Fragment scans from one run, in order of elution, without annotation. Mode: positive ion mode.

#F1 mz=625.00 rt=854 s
100.076;0.31  124.088;0.30  201.047;0.93  279.094;1.00  281.052;0.28  355.070;0.79  356.072;0.27  371.101;0.73  429.087;0.38  445.121;0.34

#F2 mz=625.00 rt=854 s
100.075;0.39  124.087;0.35  201.047;1.00  279.093;0.97  281.052;0.25  355.070;0.72  371.102;0.61  429.088;0.34  443.333;0.28  445.120;0.27

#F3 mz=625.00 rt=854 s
100.076;0.44  124.087;0.33  201.047;1.00  279.094;0.90  281.053;0.21  355.070;0.60  356.071;0.18  371.102;0.41  429.089;0.33  443.335;0.31

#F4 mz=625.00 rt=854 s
100.076;0.34  124.087;0.28  201.047;0.90  279.093;1.00  280.097;0.15  355.070;0.40  371.101;0.27  429.088;0.29  443.334;0.24  487.361;0.16

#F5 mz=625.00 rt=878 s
147.066;0.17  201.047;0.14  281.052;1.00  282.053;0.27  283.050;0.16  326.967;0.14  415.037;0.23  541.121;0.75  542.122;0.36  543.120;0.26

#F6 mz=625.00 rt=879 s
147.066;0.18  281.051;1.00  282.052;0.27  283.050;0.17  326.966;0.16  415.037;0.23  503.108;0.14  541.121;0.78  542.122;0.36  543.119;0.26

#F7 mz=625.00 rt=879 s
147.066;0.18  281.051;1.00  282.052;0.27  283.049;0.16  326.966;0.15  415.037;0.22  503.107;0.13  541.121;0.74  542.121;0.36  543.119;0.26

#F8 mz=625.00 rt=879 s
147.066;0.17  279.094;0.13  281.051;1.00  282.052;0.26  283.050;0.16  326.966;0.15  415.037;0.21  541.121;0.75  542.122;0.36  543.119;0.24

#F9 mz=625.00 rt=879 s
147.066;0.17  279.094;0.15  281.052;1.00  282.052;0.27  283.049;0.15  326.966;0.15  415.036;0.22  541.121;0.74  542.122;0.36  543.119;0.26

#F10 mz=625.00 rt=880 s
147.066;0.18  279.094;0.14  281.051;1.00  282.052;0.26  283.050;0.16  326.966;0.15  415.037;0.22  541.121;0.76  542.122;0.37  543.119;0.25

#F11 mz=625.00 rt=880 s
147.066;0.18  201.047;0.17  279.094;0.17  281.051;1.00  282.052;0.26  283.050;0.17  415.036;0.22  541.120;0.77  542.121;0.36  543.119;0.26

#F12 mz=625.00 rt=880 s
147.066;0.18  201.046;0.18  279.094;0.19  281.051;1.00  282.052;0.26  283.050;0.16  415.037;0.22  541.121;0.73  542.122;0.34  543.120;0.26

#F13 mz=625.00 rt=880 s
147.065;0.18  201.046;0.22  279.094;0.24  281.051;1.00  282.052;0.25  283.049;0.15  415.037;0.21  541.121;0.72  542.121;0.34  543.119;0.24

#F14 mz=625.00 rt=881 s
147.066;0.16  201.047;0.33  279.093;0.33  281.051;1.00  282.052;0.23  415.037;0.20  503.107;0.13  541.121;0.72  542.121;0.31  543.119;0.22

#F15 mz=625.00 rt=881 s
124.088;0.17  201.047;0.41  279.094;0.45  281.051;1.00  282.052;0.23  415.036;0.18  443.335;0.16  541.120;0.66  542.121;0.27  543.119;0.18

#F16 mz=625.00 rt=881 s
100.076;0.23  124.087;0.26  201.047;0.61  279.093;0.69  281.051;1.00  282.053;0.24  443.335;0.24  541.121;0.61  542.121;0.24  543.121;0.20

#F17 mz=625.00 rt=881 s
100.075;0.31  124.087;0.34  201.046;0.99  279.094;1.00  281.051;0.86  443.334;0.33  487.362;0.24  519.438;0.24  541.121;0.54  542.123;0.21

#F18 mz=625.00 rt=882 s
100.076;0.35  124.087;0.35  201.047;0.85  279.094;1.00  281.052;0.62  429.320;0.19  443.334;0.37  487.361;0.26  519.438;0.28  541.121;0.31

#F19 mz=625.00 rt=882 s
100.076;0.29  124.087;0.36  201.047;0.89  279.094;1.00  281.052;0.41  399.309;0.20  443.334;0.32  457.352;0.20  487.361;0.24  519.439;0.31

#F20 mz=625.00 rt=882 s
100.076;0.32  124.087;0.37  201.047;1.00  279.094;0.97  281.052;0.37  399.309;0.18  443.334;0.34  457.353;0.21  487.360;0.19  519.437;0.31

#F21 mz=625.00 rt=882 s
100.077;0.32  124.087;0.35  201.047;0.93  279.094;1.00  281.051;0.27  399.311;0.18  429.320;0.17  443.337;0.32  487.362;0.24  519.439;0.39

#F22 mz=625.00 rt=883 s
100.076;0.35  124.087;0.41  201.047;0.99  279.094;1.00  281.052;0.21  399.307;0.22  443.333;0.37  457.351;0.21  487.360;0.27  519.438;0.48

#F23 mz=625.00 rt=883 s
100.076;0.38  124.087;0.38  201.047;1.00  279.093;1.00  281.052;0.21  399.309;0.20  443.336;0.41  487.361;0.26  519.438;0.52  559.517;0.32

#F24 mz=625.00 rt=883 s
100.076;0.78  124.088;0.53  201.047;0.92  279.094;1.00  399.311;0.21  443.338;0.34  457.351;0.21  487.362;0.24  519.440;0.50  559.520;0.47

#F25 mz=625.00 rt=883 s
100.076;0.32  124.087;0.36  201.047;0.94  279.094;1.00  443.334;0.33  457.350;0.20  487.361;0.28  519.439;0.63  559.517;0.80  560.521;0.22

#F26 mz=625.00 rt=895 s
124.087;0.11  201.047;0.25  279.093;0.23  281.052;0.16  371.102;0.11  429.089;0.12  443.335;0.12  519.439;1.00  520.442;0.28  595.491;0.20

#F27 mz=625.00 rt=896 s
201.047;0.28  279.094;0.27  281.052;0.18  355.070;0.11  371.103;0.12  429.089;0.13  443.335;0.12  519.439;1.00  520.442;0.29  595.492;0.25

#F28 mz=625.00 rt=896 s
124.087;0.14  201.047;0.30  279.094;0.33  281.052;0.20  355.071;0.16  429.090;0.16  443.335;0.14  519.439;1.00  520.443;0.28  595.491;0.35

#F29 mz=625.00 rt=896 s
201.047;0.33  279.094;0.35  281.051;0.23  355.071;0.17  371.102;0.20  429.089;0.20  519.438;1.00  520.442;0.29  595.492;0.44  596.495;0.15

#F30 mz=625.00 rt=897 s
201.047;0.32  279.094;0.35  281.052;0.24  355.070;0.16  371.102;0.19  429.089;0.19  519.439;1.00  520.442;0.30  595.491;0.51  596.496;0.16

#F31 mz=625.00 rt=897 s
201.047;0.40  279.093;0.40  281.051;0.24  355.071;0.19  371.102;0.19  429.089;0.22  519.440;1.00  520.442;0.29  595.491;0.61  596.495;0.19

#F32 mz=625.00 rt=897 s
201.047;0.36  279.093;0.39  281.051;0.27  355.070;0.20  371.102;0.21  429.088;0.23  519.439;1.00  520.442;0.30  595.491;0.68  596.496;0.22

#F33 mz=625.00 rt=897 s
201.046;0.36  279.094;0.38  281.052;0.33  355.071;0.21  371.102;0.21  429.090;0.27  519.438;1.00  520.442;0.29  595.491;0.84  596.495;0.25

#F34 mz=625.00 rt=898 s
201.046;0.44  279.093;0.48  281.051;0.34  355.070;0.25  371.101;0.24  429.089;0.29  519.438;1.00  520.442;0.31  595.491;0.88  596.494;0.31

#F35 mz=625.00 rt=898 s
201.047;0.47  279.094;0.44  281.051;0.41  355.071;0.26  371.102;0.27  429.089;0.30  519.438;1.00  520.441;0.28  595.490;0.94  596.494;0.31

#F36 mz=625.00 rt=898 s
201.047;0.43  279.094;0.50  281.052;0.40  355.070;0.23  371.102;0.24  429.089;0.31  519.439;0.92  520.441;0.27  595.491;1.00  596.495;0.30

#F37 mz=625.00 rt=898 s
201.047;0.48  279.093;0.47  281.051;0.47  355.069;0.26  371.101;0.23  429.088;0.31  519.438;0.95  520.440;0.29  595.490;1.00  596.494;0.32

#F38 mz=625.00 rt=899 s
201.046;0.39  279.094;0.44  281.052;0.43  355.071;0.26  371.102;0.22  429.088;0.31  519.438;0.88  520.442;0.24  595.490;1.00  596.494;0.33

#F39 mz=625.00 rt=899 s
201.047;0.46  279.094;0.53  281.052;0.52  355.070;0.26  371.102;0.22  429.089;0.32  519.438;0.87  520.442;0.25  595.490;1.00  596.494;0.33

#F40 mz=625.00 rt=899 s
201.047;0.56  279.094;0.59  281.052;0.63  355.070;0.28  429.089;0.35  503.108;0.27  519.439;0.97  520.444;0.31  595.490;1.00  596.495;0.34

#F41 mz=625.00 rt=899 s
201.047;0.67  279.094;0.79  281.052;0.69  355.071;0.29  429.089;0.41  503.109;0.28  519.438;1.00  520.442;0.28  595.490;0.89  596.494;0.29

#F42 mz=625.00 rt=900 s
124.088;0.33  201.047;0.71  279.094;0.76  281.051;0.77  429.089;0.38  443.334;0.30  503.107;0.36  519.439;1.00  533.455;0.36  595.491;0.71

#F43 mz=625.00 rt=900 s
124.087;0.35  201.047;0.75  279.093;0.74  281.051;0.89  429.089;0.43  443.335;0.35  503.106;0.37  519.438;1.00  533.453;0.44  595.490;0.59

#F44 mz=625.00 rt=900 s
100.076;0.33  201.047;0.77  279.094;0.86  281.051;0.89  429.088;0.44  443.334;0.36  503.107;0.43  519.438;1.00  533.453;0.52  595.490;0.36

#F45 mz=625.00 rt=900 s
124.088;0.37  201.046;0.77  279.094;0.78  281.051;1.00  355.071;0.30  429.089;0.43  443.335;0.38  503.107;0.44  519.439;0.93  533.453;0.56

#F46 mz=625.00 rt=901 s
124.087;0.40  201.047;0.87  279.094;0.82  281.052;1.00  355.069;0.30  429.088;0.49  443.335;0.34  503.107;0.49  519.438;0.89  533.454;0.64

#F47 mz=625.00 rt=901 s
124.088;0.34  201.047;0.79  279.094;0.87  281.051;1.00  282.053;0.25  429.089;0.44  443.334;0.30  503.107;0.44  519.438;0.67  533.454;0.66

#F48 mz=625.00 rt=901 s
124.087;0.36  201.046;0.76  279.093;0.79  281.051;1.00  355.069;0.25  429.088;0.41  443.333;0.28  503.107;0.43  519.439;0.61  533.453;0.69

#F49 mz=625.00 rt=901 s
124.087;0.33  201.046;0.65  279.094;0.70  281.051;1.00  355.070;0.28  429.088;0.42  443.334;0.28  503.107;0.49  519.438;0.62  533.453;0.75

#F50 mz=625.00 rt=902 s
100.076;0.54  124.087;0.53  201.048;0.85  279.094;1.00  281.052;0.97  429.091;0.42  443.336;0.33  503.111;0.48  519.442;0.69  533.456;0.96

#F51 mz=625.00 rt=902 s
124.087;0.31  201.047;0.64  279.093;0.68  281.051;1.00  429.088;0.35  443.334;0.31  503.107;0.47  519.439;0.46  533.453;0.83  534.459;0.27

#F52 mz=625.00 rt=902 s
124.087;0.30  201.047;0.76  279.094;0.79  281.051;1.00  355.070;0.28  429.088;0.41  443.335;0.30  503.107;0.42  519.438;0.38  533.453;0.93

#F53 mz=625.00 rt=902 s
124.087;0.32  201.046;0.58  279.093;0.65  281.051;0.95  429.089;0.40  443.335;0.29  503.107;0.46  519.439;0.33  533.454;1.00  534.458;0.29

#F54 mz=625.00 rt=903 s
124.087;0.27  201.047;0.62  279.093;0.55  281.051;0.89  429.088;0.38  443.334;0.27  503.108;0.45  519.438;0.28  533.454;1.00  534.457;0.28

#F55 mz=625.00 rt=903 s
124.087;0.29  201.047;0.57  279.094;0.61  281.052;0.85  429.089;0.40  443.334;0.27  503.107;0.39  519.439;0.26  533.453;1.00  534.457;0.31

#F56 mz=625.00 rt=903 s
100.075;0.34  124.087;0.33  201.047;0.50  279.093;0.52  281.052;0.67  429.090;0.24  443.336;0.21  503.109;0.29  533.455;1.00  534.460;0.30

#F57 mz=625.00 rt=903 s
124.087;0.21  201.047;0.47  279.094;0.54  281.052;0.76  355.070;0.20  429.089;0.31  443.335;0.23  503.107;0.36  533.453;1.00  534.458;0.28

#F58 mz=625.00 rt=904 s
124.087;0.18  201.046;0.38  279.093;0.46  281.051;0.67  355.071;0.18  429.088;0.28  443.334;0.18  503.107;0.32  533.453;1.00  534.457;0.28

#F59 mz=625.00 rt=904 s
124.087;0.17  201.047;0.37  279.093;0.43  281.051;0.62  355.071;0.16  429.089;0.26  443.334;0.19  503.108;0.29  533.455;1.00  534.458;0.31

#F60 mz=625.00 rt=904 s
124.087;0.16  201.047;0.31  279.093;0.36  281.051;0.60  355.070;0.16  429.089;0.24  443.335;0.16  503.107;0.26  533.454;1.00  534.458;0.32

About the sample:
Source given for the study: cover crops
Study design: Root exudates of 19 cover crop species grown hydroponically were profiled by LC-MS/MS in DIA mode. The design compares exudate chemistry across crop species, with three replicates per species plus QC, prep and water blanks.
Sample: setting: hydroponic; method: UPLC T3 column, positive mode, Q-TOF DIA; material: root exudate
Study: CoverCrop RootExudates LCMS/MS DIA
Tags: cover crops, root exudates
Accession: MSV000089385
